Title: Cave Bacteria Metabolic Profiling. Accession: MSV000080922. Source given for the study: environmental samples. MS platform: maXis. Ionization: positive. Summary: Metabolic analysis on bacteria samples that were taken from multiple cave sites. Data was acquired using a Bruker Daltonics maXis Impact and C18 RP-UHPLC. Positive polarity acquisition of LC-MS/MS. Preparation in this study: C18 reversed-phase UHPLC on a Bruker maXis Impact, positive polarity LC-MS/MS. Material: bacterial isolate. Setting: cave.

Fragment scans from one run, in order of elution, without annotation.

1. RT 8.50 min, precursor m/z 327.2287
strong (>30%): 327.2271
medium (5-30%): 95.0815 134.1055 147.1201 149.1280 155.1245 161.1365 165.1292 167.0864 185.8704 195.1124 223.1908 241.2837 248.1305 280.2164 282.2365 284.2906 325.2173

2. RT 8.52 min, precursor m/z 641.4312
strong (>30%): 641.4321
medium (5-30%): 117.0910 313.1971 389.2534 447.2926 505.3301 563.3725
weak (<5%): 102.0647 157.1214 168.1158 186.1171 327.2269 331.2037 335.1244 351.2502 371.2318 506.3349 521.1179

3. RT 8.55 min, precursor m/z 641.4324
strong (>30%): 332.2547 641.4317
medium (5-30%): 175.1336 301.1433 313.1971 327.2292 331.2050 333.2611 333.2724 351.2605 387.2324 389.2462 391.2684 447.2936 505.3329 574.3970 622.4221 638.4292

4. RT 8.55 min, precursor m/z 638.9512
strong (>30%): 96.0433 157.1039 233.1284 327.2249 331.2072 332.2523 351.2461 353.2142 367.2707 371.2355 389.2535 447.2893 476.3390 487.3122 505.3341 506.3414 637.3884
medium (5-30%): 175.1315

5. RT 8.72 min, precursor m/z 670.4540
strong (>30%): 670.4536
medium (5-30%): 117.0903 175.1313 211.1430 283.2603 306.1937 321.2392 361.2065 365.1279 389.2484 447.2876 487.3392 505.3274 621.4116 622.0244 622.4224 623.0358 624.0298

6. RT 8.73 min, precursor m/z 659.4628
strong (>30%): 117.0915 137.1070 175.1348 233.1747 245.1206 313.1965 389.2500 447.2917 505.3341 563.3723 621.4203
medium (5-30%): 327.2221 354.2614 448.2943 545.4540 554.3950 564.3753 619.4035

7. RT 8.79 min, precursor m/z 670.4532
strong (>30%): 622.0273 670.4537
medium (5-30%): 158.1147 185.8868 207.1512 280.1614 285.1561 299.1805 308.1446 368.2124 383.2232 389.2524 447.2852 448.3010 563.3793 564.3752 619.3956 623.0290

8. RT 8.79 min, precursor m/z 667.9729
strong (>30%): 622.0292 623.0279
medium (5-30%): 108.0871 175.1323 186.1239 233.1734 277.1472 327.2262 345.2171 381.2096 381.3037 390.3098 429.2913 447.2884 503.3130 505.3365 524.4770 563.3822

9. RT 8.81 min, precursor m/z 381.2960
strong (>30%): 75.9643 83.0885 93.0687 108.0932 111.0784 111.1190 114.0888 121.1021 123.1189 139.1081 147.1152 178.8885 215.2547 245.3113 282.2831 333.2383 338.3482 381.3000

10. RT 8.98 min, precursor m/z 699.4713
strong (>30%): 699.4728
medium (5-30%): 117.0913 233.1737 389.2517 390.2528 447.2895 563.5034 621.4138 679.4368
weak (<5%): 95.0860 112.1227 313.1940 448.3000 487.3287 505.3345 524.4788 563.3733 619.3965

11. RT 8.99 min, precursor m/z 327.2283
strong (>30%): 327.2291
medium (5-30%): 83.0866 100.0901 101.0589 105.0704 135.9740 151.1518 177.1538 191.1839 195.0843 211.8953 212.0110 222.8610 237.1606 247.2479 259.2100 325.2126 325.2670

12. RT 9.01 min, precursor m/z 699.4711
strong (>30%): 699.4716
medium (5-30%): 93.0724 118.1000 124.0841 179.1809 215.1279 327.2256 332.2661 389.0377 447.2867 505.3310 506.3313 563.3789 563.5022 564.3838 621.4272 639.4280
weak (<5%): 290.2092

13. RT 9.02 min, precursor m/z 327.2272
strong (>30%): 327.2272
medium (5-30%): 103.0751 112.0764 121.1042 123.0765 128.1085 137.1354 137.9770 150.0541 162.9041 171.1133 179.0851 192.9996 195.1677 220.0804 244.1789 248.2492 325.2108

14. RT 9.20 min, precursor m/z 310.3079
strong (>30%): 310.3072
medium (5-30%): 91.0590 107.0870 121.0298 126.0894 130.1299 149.0210 155.1119 166.0498 177.1671 189.1281 208.1505 213.1599 217.8625 256.8730 270.2704 297.1376 308.2975

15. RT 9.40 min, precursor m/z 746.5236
strong (>30%): 577.5157
medium (5-30%): 109.1005 117.0898 175.1320 195.0020 239.2350 265.2497 313.2691 339.2878 447.2896 505.3330 575.4993 578.5205 603.5300 604.5380
weak (<5%): 95.0845 111.1140 313.1944

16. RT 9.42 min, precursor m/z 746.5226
strong (>30%): 577.5153
medium (5-30%): 95.0849 117.0910 123.1189 175.1329 195.0024 265.2517 313.2725 339.2848 389.2454 447.2902 505.3292 563.3768 575.4995 578.5195 603.5300 604.5359
weak (<5%): 737.4968

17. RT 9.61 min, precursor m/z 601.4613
strong (>30%): 601.4611
weak (<5%): 81.0679 95.0867 107.0858 109.1003 121.1041 138.1334 206.0193 239.9912 247.8326 265.2457 327.2309 347.1911 413.9716 464.0369 478.9879 546.3536 558.0098

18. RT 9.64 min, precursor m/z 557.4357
strong (>30%): 557.4353
weak (<5%): 171.1470 180.0866 196.2158 209.1323 263.1418 277.1134 284.1191 285.2359 299.2519 331.1979 410.3881 438.9345 496.3258 533.9086 548.9400 551.3644 551.9106

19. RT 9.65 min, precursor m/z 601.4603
strong (>30%): 601.4597
medium (5-30%): 81.0714 110.1320 177.1670 191.1013 265.2490 545.7916 558.0179
weak (<5%): 111.1167 121.0997 144.0690 163.1558 195.1731 301.1483 312.3275 360.1847 433.3568 558.8105

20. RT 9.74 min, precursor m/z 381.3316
strong (>30%): 381.3322
medium (5-30%): 77.0021 79.0546 87.0222 87.0778 89.0626 98.9835 107.0875 109.1027 127.0746 128.0837 159.1153 179.1835 195.1093 250.1569 279.0825 323.3197 343.2285

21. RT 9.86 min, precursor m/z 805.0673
strong (>30%): 117.0903 157.1251 175.1332 233.1749 291.2134 313.1951 331.2042 389.2479 447.2875 505.3275 563.3738 564.3753 621.4120 622.4233 679.4589 680.4634 795.5369
medium (5-30%): 448.2931

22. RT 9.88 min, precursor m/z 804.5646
strong (>30%): 117.0899 157.1224 175.1309 186.1181 233.1709 291.2108 331.2069 389.2466 447.2928 505.3306 563.3737 621.4116 679.4554 795.5488
medium (5-30%): 108.0858 115.0749 166.1291 313.1953

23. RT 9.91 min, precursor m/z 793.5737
strong (>30%): 117.0910 175.1323 195.0014 198.9717 577.5139 578.5201 603.5295 604.5306
medium (5-30%): 95.0833 108.0849 115.0733 137.1042 157.1225 176.9890 204.1520 233.1742 265.2505 339.2873

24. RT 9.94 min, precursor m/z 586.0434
strong (>30%): 558.0153 586.0437
medium (5-30%): 125.9899 151.1517 186.9632 188.0144 197.1358 212.9091 285.9851 309.9464 392.1292 393.9666 395.9803 413.9735 436.2900 475.9939 559.0129 560.0300

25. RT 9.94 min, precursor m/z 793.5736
strong (>30%): 195.0027 577.5156 578.5173 603.5314 604.5328
medium (5-30%): 95.0852 97.0978 115.0740 175.1341 195.1509 198.9724 239.2323 265.2502 291.2194 313.2713 339.2840 490.2644 511.2358

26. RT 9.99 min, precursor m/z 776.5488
strong (>30%): 195.0022 603.5297 604.5341
medium (5-30%): 95.0859 121.1027 197.0053 247.2390 265.2493 339.2860 340.2914 589.5108 605.5397 773.5220
weak (<5%): 97.1015 163.1474 601.5084 606.5285 774.5209

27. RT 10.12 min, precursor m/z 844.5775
strong (>30%): 844.5759
medium (5-30%): 117.0909 157.1176 175.1327 233.1753 313.2709 389.2450 447.2914 505.3308 506.3328 563.3712 577.5128 795.5469
weak (<5%): 157.1034 186.1231 331.2067 679.4580 680.4611

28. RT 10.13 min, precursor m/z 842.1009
strong (>30%): 117.0907 157.1004 175.1312 186.1241 206.1413 233.1715 244.1648 313.1979 331.2028 387.2319 389.2458 390.2498 447.2911 505.3365 563.3745 621.4153 679.4565 737.4991

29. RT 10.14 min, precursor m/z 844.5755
strong (>30%): 844.5773
medium (5-30%): 117.0905 157.1019 175.1308 186.1222 233.1768 371.2359 389.2475 445.2765 447.2929 505.3357 562.3679 563.3718 621.4172 737.4940 738.4966
weak (<5%): 448.2920 577.5177

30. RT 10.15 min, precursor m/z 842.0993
strong (>30%): 117.0897 157.1002 175.1315 186.1244 233.1728 389.2516 447.2917 505.3299 563.3738 564.3883 621.4101 679.4543 737.5006 738.4998 795.5383
medium (5-30%): 331.2057 367.1894 492.1638

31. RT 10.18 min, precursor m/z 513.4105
strong (>30%): 513.4107
medium (5-30%): 107.0827 132.1033 149.0915 161.1330 162.8813 177.1301 185.1311 214.1670 226.1252 256.2647 305.2478 343.2262 349.2538 395.2967 426.7973 454.1397 470.3243

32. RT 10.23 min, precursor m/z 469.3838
strong (>30%): 469.3847
medium (5-30%): 134.1007 135.1130 162.9827 183.1163 184.8878 207.1337 233.1888 304.2226 385.2753 422.2186 466.5073 467.3624 467.5341
weak (<5%): 209.0405 243.1736 265.1126 466.4297

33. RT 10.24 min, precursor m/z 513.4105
strong (>30%): 513.4097
medium (5-30%): 94.0761 149.0599 177.1169 233.2252 236.0813 236.1180 289.7794 293.9120 321.1539 329.2441 378.2496 406.7964 489.8115 506.2864
weak (<5%): 326.8212 415.2065 470.3255

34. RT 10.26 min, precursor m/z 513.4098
strong (>30%): 513.4091
medium (5-30%): 101.0709 126.1028 147.0789 153.0877 189.1145 212.0227 256.2628 272.2511 285.8205 291.1277 297.2165 321.2537 343.1105 375.2325 409.7927 415.7939 511.3979

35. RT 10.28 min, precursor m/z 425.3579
strong (>30%): 425.3558
medium (5-30%): 105.0317 114.0908 119.0806 121.1020 124.0886 153.0001 153.1378 165.1596 168.1413 171.1159 173.1318 211.0736 218.1708 222.1287 231.1384 297.1103 364.2594

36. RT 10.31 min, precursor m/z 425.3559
strong (>30%): 425.3579
medium (5-30%): 109.0999 110.1092 153.1304 157.0963 167.0503 176.9820 184.9256 193.1210 211.1476 227.1875 257.2266 270.1888 315.2256 324.3643 380.0843 413.4343 423.2463

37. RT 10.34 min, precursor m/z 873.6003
strong (>30%): 873.5962
medium (5-30%): 117.0881 157.1210 186.1227 233.1724 331.2077 447.2925 505.3334 563.3722 621.4144 679.4567 737.5030
weak (<5%): 175.1325 215.1440 564.3733 603.5264 622.4362 735.4889

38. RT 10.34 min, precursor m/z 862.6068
strong (>30%): 99.0797 115.0746 117.0916 157.0998 157.1210 175.1320 186.1228 233.1732 244.1636 389.2477 447.2889 448.2928 505.3294 561.3588 563.3742 621.4121 737.5034 795.5388

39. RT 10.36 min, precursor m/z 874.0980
strong (>30%): 874.1009
medium (5-30%): 117.0899 157.1012 175.1316 177.1170 186.1241 215.1438 244.1660 389.2474 447.2909 505.3297 563.3677 564.3840 621.4136 679.4520 737.5067 738.5035 872.5854

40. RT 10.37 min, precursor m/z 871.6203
strong (>30%): 117.0910 175.1328 186.1241 206.1372 233.1741 244.1658 313.1951 331.2040 389.2481 447.2920 505.3331 563.3752 621.4190 679.4540 737.5051 738.5012 795.5420 796.5413

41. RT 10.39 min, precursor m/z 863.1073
strong (>30%): 117.0913 175.1319 215.1586 233.1732 291.2106 313.1984 389.2484 447.2897 505.3305 563.3739 564.3810 621.4147 679.4573 737.4960 738.5149 795.5370 796.5372
medium (5-30%): 234.1768

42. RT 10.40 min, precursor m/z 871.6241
strong (>30%): 99.0799 117.0925 175.1344 186.1249 233.1757 291.2143 389.2509 429.2781 447.2909 505.3309 506.3381 563.3757 603.5206 621.4194 679.4571 737.5023 795.5387 853.5886

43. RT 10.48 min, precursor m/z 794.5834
strong (>30%): 195.0025 577.5160 603.5328
medium (5-30%): 81.0716 95.0850 109.1012 196.0003 198.9745 216.9846 265.2526 313.2739 339.2906 578.5206 604.5373 625.5126
weak (<5%): 111.1142 149.1336 266.2554

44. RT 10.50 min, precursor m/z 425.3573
strong (>30%): 425.3584
medium (5-30%): 123.1208 124.0754 127.0780 133.0120 139.0416 156.9843 176.9821 195.0672 196.9268 237.1119 240.1333 246.9421 253.1655 318.1655 367.2020 383.2768 383.3313

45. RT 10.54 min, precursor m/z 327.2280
strong (>30%): 327.2277
medium (5-30%): 95.0853 95.1008 103.0731 107.0830 128.1063 145.1066 152.1482 175.0754 177.1726 215.8918 267.8352 284.2083 284.2914 289.1439 309.2549 325.1635 325.2170

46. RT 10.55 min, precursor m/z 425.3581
strong (>30%): 425.3557
medium (5-30%): 95.0815 120.9862 174.9886 176.9821 183.9243 185.0069 185.0258 189.0026 189.0327 191.0000 199.0076 207.0767 215.0437 240.2288 301.1397 311.1594 380.2939

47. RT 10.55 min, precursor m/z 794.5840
strong (>30%): 195.0020 198.9729 603.5344
medium (5-30%): 313.2713 327.2241 339.2903 577.5179 578.5146 604.5374 625.5129 626.5156
weak (<5%): 97.1023 113.1417 121.1020 135.1174 265.2533 579.5229 605.5364

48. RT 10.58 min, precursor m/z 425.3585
strong (>30%): 425.3594
medium (5-30%): 54.0381 95.0854 110.1051 147.1153 152.1532 160.9728 162.9752 174.9894 176.9373 177.0113 189.0146 191.0001 192.9334 207.1197 215.1050 320.2751 387.2839

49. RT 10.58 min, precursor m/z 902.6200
strong (>30%): 902.6167
medium (5-30%): 157.0994 175.1306 186.1252 233.1723 389.2400 389.7640 447.2900 447.3712 503.3148 505.3353 563.3794 621.4104 680.4645 737.4933 795.5394 796.5463 853.5749

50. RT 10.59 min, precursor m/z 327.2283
strong (>30%): 327.2287
medium (5-30%): 91.0548 93.0649 98.9600 123.1142 129.1504 136.9914 138.1080 169.1008 170.1140 192.8771 230.8573 232.8767 234.8970 238.8803 249.9060 261.8952 284.2893

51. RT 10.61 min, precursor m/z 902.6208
strong (>30%): 902.6199
medium (5-30%): 99.0801 117.0895 157.1008 175.1327 186.1223 215.1488 244.1627 389.2426 447.2905 505.3325 563.3737 621.4186 679.4613 680.4688 737.5035 795.5361 853.5855

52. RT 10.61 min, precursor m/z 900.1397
strong (>30%): 115.0762 117.0922 157.1200 175.1305 177.1167 186.1241 215.1593 233.1751 331.2088 389.2476 447.2920 505.3324 563.3683 621.4170 622.4218 679.4600 737.4909 738.5014

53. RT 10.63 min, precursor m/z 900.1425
strong (>30%): 157.1212 175.1306 177.1167 186.1254 233.1724 244.1624 313.1966 389.2526 447.2871 505.3330 563.3739 621.4163 622.4175 679.4583 680.4626 737.5012 795.5409 796.5401

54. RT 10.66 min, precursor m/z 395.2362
strong (>30%): 95.0854 97.0668 115.9778 118.9854 125.0961 134.0957 140.9897 149.0211 158.0172 185.0097 189.0027 201.1671 211.1421 233.1229 285.3004 322.2490 323.2514 335.1935

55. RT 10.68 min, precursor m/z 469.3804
strong (>30%): 469.3844
medium (5-30%): 102.1270 104.9668 126.1008 134.9863 155.0825 158.0572 159.0283 221.0816 225.0120 229.0674 288.1797 305.0886 339.1977 376.1888 401.8570 466.5299 467.5345

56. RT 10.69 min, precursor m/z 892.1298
strong (>30%): 108.0844 115.0751 117.0909 175.1328 186.1246 233.1758 273.1908 313.1946 389.2495 447.2921 505.3383 563.3754 621.4136 679.4590 737.4997 795.5421 845.4017 846.4111

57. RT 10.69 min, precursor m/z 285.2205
strong (>30%): 107.0843 115.9640 174.8589 192.8740 194.8677 202.8658 210.8861 233.8965 285.2234
medium (5-30%): 116.9699 117.9584 159.1154 212.8787 220.8710 230.8663 230.8910 232.8593 234.8922

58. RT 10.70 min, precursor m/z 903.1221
strong (>30%): 903.1244
medium (5-30%): 117.0887 175.1315 505.3340 563.3736 679.4525 795.5372
weak (<5%): 233.1755 244.1625 313.1941 447.2916 506.3305 621.4163 622.4147 737.4958 796.5469 900.6469 901.5997

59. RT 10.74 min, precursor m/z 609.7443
strong (>30%): 609.7465
medium (5-30%): 84.0426 175.1334 204.0868 255.1527 282.2781 299.3053 351.2327 365.1408 390.2645 409.2615 413.2815 438.2877 447.2968 487.3354 505.3245 531.4510 584.4019

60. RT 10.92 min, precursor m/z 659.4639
strong (>30%): 659.4637
medium (5-30%): 315.2157 419.2552
weak (<5%): 120.9636 121.0695 195.1154 210.0740 217.0980 245.1278 317.0110 335.1173 380.7403 409.2787 416.2652 491.2831 580.0949 610.2504 612.9000

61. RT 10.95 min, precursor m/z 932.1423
strong (>30%): 932.1406
medium (5-30%): 117.0919 186.1246 389.2510 447.2905 505.3324 506.3347 563.3761 621.4152 679.4536 737.4955 738.4955 795.5482 930.6156
weak (<5%): 175.1325 206.1378 233.1756 854.6005

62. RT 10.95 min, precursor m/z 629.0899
strong (>30%): 629.0907
medium (5-30%): 175.1309 313.1919 327.2274 351.2243 351.7271 380.2374 389.2513 429.2788 438.2923 447.2872 496.3331 505.3331 516.8436 525.3544 554.3666 563.3766 563.4244

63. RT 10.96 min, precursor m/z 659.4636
strong (>30%): 659.4656
medium (5-30%): 85.0992 165.0947 186.1281 204.9173 247.2061 253.1405 257.1666 322.2420 365.0611 371.2320 389.2426 409.2747 429.5046 431.3149 546.4669 641.2253 657.3227

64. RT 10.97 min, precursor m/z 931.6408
strong (>30%): 931.6423
medium (5-30%): 117.0892 157.1199 175.1334 186.1220 244.1634 389.2494 447.2917 505.3308 506.3316 563.3718 564.3773 621.4144 679.4598 737.4999 793.5052 795.5433 796.5565

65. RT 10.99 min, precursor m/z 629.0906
strong (>30%): 629.0911
medium (5-30%): 293.2179 331.2060 351.2264 380.2499 389.2495 409.2722 409.7662 438.2889 447.2916 448.2973 525.3507 553.5760 563.3752 612.4030 621.4195 622.4088 626.4974

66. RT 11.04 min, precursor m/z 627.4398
strong (>30%): 99.0827 117.0894 157.1031 233.1833 313.1953 327.2253 331.2127 371.2358 380.2357 389.2493 438.2846 447.2940 467.3162 526.3497 563.3759 624.0300 624.3791 625.0385

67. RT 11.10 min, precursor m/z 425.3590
strong (>30%): 199.0250 425.3560
medium (5-30%): 145.0152 153.0182 156.9933 158.9952 170.9943 173.0112 174.9883 175.0049 176.9880 184.9845 185.0118 186.9370 198.9981 203.0131 209.0737 359.2010

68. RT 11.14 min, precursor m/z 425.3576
strong (>30%): 185.0095 425.3602
medium (5-30%): 131.0017 145.0199 153.0226 154.9859 157.0138 169.0302 173.0090 175.0062 176.9834 177.0035 186.9968 187.0301 189.0036 199.0013 199.0299 361.2075

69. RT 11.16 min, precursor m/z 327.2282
strong (>30%): 327.2286
medium (5-30%): 118.9722 192.8754 194.8672 210.8805 212.8793 215.8877 217.8824 221.8699 230.8615 233.8983 235.8932 238.8841 243.8855 244.8834 245.8788 251.9104 325.2114

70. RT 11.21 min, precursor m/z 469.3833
strong (>30%): 469.3856
medium (5-30%): 137.0939 140.0680 153.0222 171.0072 174.9889 183.0468 185.0082 187.0083 199.0248 199.0725 215.0421 227.0503 228.0638 241.0649 287.1772 339.1808 344.1914

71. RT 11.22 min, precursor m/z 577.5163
strong (>30%): 93.0727 109.0109 111.1192 127.1499 135.1243 137.1358 165.0630 197.1281 203.0239 240.2370 243.0875 291.2408 301.1418 342.7289 575.3033 575.4001 575.4577 577.5170

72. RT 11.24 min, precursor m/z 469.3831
strong (>30%): 469.3852
medium (5-30%): 129.0035 130.1031 140.0662 164.9940 169.0277 170.9962 171.0357 179.1441 185.0094 187.0034 203.0208 251.1332 260.1428 303.1891 375.2430 466.5353 467.5424

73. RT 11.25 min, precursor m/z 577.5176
strong (>30%): 95.0865 108.9175 117.9556 118.9638 161.0802 195.1737 213.0171 265.2534 279.1563 284.8140 301.1426 325.2115 377.2654 409.1501 419.1903 462.0752 482.9958 577.5128

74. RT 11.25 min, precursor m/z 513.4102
strong (>30%): 513.4110
medium (5-30%): 153.0619 158.9682 164.0278 191.8831 209.1272 240.0536 245.9968 256.2658 274.2726 276.1125 283.2639 308.0017 345.2064 350.1988 363.7899 510.1413 511.4441
